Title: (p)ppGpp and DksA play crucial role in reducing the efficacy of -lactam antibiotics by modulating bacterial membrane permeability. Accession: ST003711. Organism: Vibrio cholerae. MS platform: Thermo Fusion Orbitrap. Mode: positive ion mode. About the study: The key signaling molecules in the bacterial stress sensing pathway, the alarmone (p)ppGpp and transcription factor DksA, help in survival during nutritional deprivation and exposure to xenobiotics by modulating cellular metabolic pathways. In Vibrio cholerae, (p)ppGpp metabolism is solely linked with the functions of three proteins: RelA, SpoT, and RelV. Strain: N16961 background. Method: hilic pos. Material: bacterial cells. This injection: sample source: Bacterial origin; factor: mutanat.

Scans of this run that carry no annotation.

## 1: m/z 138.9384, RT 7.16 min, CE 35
[67.5648,45] [69.0338,100] [74.4380,40] [80.1927,40] [91.4284,35] [107.6266,37] [130.5402,40]

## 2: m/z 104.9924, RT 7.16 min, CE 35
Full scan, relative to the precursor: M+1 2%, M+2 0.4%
[62.9820,23] [64.0162,100] [64.0699,11] [93.9895,12] [104.9928,55]

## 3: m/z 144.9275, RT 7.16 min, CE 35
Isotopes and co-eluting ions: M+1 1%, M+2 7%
[58.5981,3] [62.9821,100] [71.8521,4] [85.5778,4] [90.6217,4] [94.3140,4] [104.3748,4] [122.1208,5] [144.9279,77]

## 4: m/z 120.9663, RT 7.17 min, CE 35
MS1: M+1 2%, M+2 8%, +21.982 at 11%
[54.2437,39] [54.7101,45] [56.0325,48] [62.9821,100] [65.2292,42] [72.4313,44] [79.3040,44] [80.7124,50] [85.3948,42] [92.2808,45] [107.5183,55] [115.8604,54]

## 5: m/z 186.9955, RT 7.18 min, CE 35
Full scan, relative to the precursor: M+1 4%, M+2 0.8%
[104.9928,100]

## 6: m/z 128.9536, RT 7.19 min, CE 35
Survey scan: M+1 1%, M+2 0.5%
[61.9743,15] [62.9821,54] [128.9541,100]

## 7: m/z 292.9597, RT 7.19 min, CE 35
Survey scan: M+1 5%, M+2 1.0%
[62.9821,3] [128.9541,100]

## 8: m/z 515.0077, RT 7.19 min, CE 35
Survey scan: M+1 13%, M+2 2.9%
[104.9929,88] [186.9963,73] [268.9997,100] [351.0029,3] [433.0063,2]

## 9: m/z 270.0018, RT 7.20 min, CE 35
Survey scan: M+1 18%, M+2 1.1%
[62.9821,2] [104.9930,100] [105.9962,42] [186.9960,6] [187.9994,9]

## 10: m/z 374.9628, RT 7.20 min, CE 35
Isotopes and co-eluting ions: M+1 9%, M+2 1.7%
[128.9541,100] [292.9608,4]

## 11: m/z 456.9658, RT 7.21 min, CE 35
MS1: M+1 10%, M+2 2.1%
[128.9542,100] [292.9608,14]

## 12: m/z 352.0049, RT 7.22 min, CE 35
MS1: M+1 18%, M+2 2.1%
[104.9930,100] [105.9962,24] [186.9961,47] [187.9995,30] [268.9995,5] [270.0029,7]

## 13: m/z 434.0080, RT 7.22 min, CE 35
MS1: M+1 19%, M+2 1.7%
[104.9930,100] [105.9962,15] [128.9541,4] [186.9962,57] [187.9995,21] [268.9995,21] [270.0029,15]

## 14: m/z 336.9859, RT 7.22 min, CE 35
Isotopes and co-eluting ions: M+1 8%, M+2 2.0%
[90.9771,13] [104.9929,100] [172.9803,16] [186.9961,53] [254.9837,6] [268.9993,3]

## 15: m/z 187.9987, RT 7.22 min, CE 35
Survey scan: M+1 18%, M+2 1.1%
[104.9928,100] [105.9961,74]

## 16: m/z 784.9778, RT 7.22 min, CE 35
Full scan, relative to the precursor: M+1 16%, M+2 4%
[104.9928,8] [128.9542,100] [186.9961,7] [234.9187,2] [268.9995,5] [292.9609,52] [316.9221,5] [374.9642,19] [456.9675,20] [538.9709,14] [620.9750,2]

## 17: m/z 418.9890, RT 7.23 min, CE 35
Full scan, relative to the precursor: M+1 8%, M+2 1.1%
[90.9771,9] [104.9929,100] [172.9804,12] [186.9961,57] [254.9837,13] [268.9994,15]

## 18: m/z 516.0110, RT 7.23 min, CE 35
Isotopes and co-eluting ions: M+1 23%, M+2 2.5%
[104.9930,100] [105.9962,12] [128.9541,18] [186.9962,69] [187.9995,19] [268.9996,84] [270.0029,40] [292.9608,6]

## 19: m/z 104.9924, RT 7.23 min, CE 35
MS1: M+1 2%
[64.0161,86] [66.9999,52] [76.0500,48] [104.9929,100]

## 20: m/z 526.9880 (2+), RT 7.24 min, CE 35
[104.9929,71] [128.9542,100] [186.9962,68] [187.9995,2] [268.9995,49] [270.0026,2] [292.9608,74] [293.9640,3] [316.9221,3] [374.9641,19] [433.0067,3] [456.9675,18] [538.9710,20] [620.9746,10] [702.9773,2]

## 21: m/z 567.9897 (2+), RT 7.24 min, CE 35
[104.9929,85] [128.9542,100] [186.9962,81] [187.9993,2] [268.9995,56] [270.0028,3] [292.9608,84] [293.9642,4] [316.9221,2] [374.9641,23] [433.0063,3] [456.9675,19] [538.9709,24] [539.9745,2] [620.9744,15] [702.9771,6]

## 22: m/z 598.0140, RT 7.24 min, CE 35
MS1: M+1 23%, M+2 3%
[104.9930,100] [105.9962,11] [128.9541,8] [186.9962,83] [187.9995,19] [268.9996,96] [270.0030,39] [292.9608,3] [351.0029,5] [352.0063,3] [433.0064,11] [434.0098,11]

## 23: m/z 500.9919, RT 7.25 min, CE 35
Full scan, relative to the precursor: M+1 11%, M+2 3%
[90.9772,6] [104.9930,100] [172.9804,10] [186.9962,71] [254.9838,35] [268.9996,79]

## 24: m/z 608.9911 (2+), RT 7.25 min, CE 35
[104.9929,94] [128.9541,100] [186.9961,94] [187.9993,3] [234.9185,4] [268.9995,69] [270.0032,3] [292.9608,97] [293.9644,4] [316.9221,9] [374.9641,27] [398.9256,3] [433.0059,4] [456.9675,19] [538.9710,23] [620.9743,19] [621.9775,2] [702.9777,10] [784.9807,3]

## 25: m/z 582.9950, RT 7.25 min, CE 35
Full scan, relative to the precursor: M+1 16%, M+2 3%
[90.9771,5] [104.9929,100] [128.9541,5] [172.9804,8] [186.9961,83] [254.9837,29] [268.9995,93] [336.9875,2] [351.0030,5] [418.9907,9] [433.0064,8]

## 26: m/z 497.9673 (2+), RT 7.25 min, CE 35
[104.9928,20] [128.9541,100] [186.9960,17] [234.9186,12] [250.9497,3] [268.9994,10] [292.9608,32] [316.9221,26] [374.9647,7] [398.9256,9] [456.9674,6] [480.9286,8] [538.9709,4] [562.9326,5]

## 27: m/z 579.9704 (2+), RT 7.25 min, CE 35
[104.9928,51] [128.9541,100] [186.9960,49] [234.9187,18] [250.9500,2] [268.9995,33] [292.9608,41] [293.9641,3] [316.9221,63] [317.9261,2] [374.9639,8] [398.9254,26] [456.9676,6] [480.9291,18] [538.9713,7] [562.9323,13] [620.9753,5] [644.9359,12] [726.9391,5]

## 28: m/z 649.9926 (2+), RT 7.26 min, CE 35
[104.9929,97] [128.9541,87] [186.9961,100] [187.9995,3] [268.9995,76] [270.0032,4] [292.9608,99] [293.9643,5] [316.9216,2] [374.9641,27] [433.0060,5] [456.9675,23] [538.9709,21] [620.9743,15] [702.9772,10] [784.9812,5]

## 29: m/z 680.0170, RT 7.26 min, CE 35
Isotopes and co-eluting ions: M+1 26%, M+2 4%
[104.9929,90] [105.9962,9] [128.9541,5] [186.9962,95] [187.9995,22] [268.9996,100] [270.0030,40] [292.9608,2] [351.0030,9] [352.0064,7] [433.0063,32] [434.0098,34] [515.0095,4] [516.0128,5]

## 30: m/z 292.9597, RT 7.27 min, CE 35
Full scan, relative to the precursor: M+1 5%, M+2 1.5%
[62.9821,3] [128.9541,100]
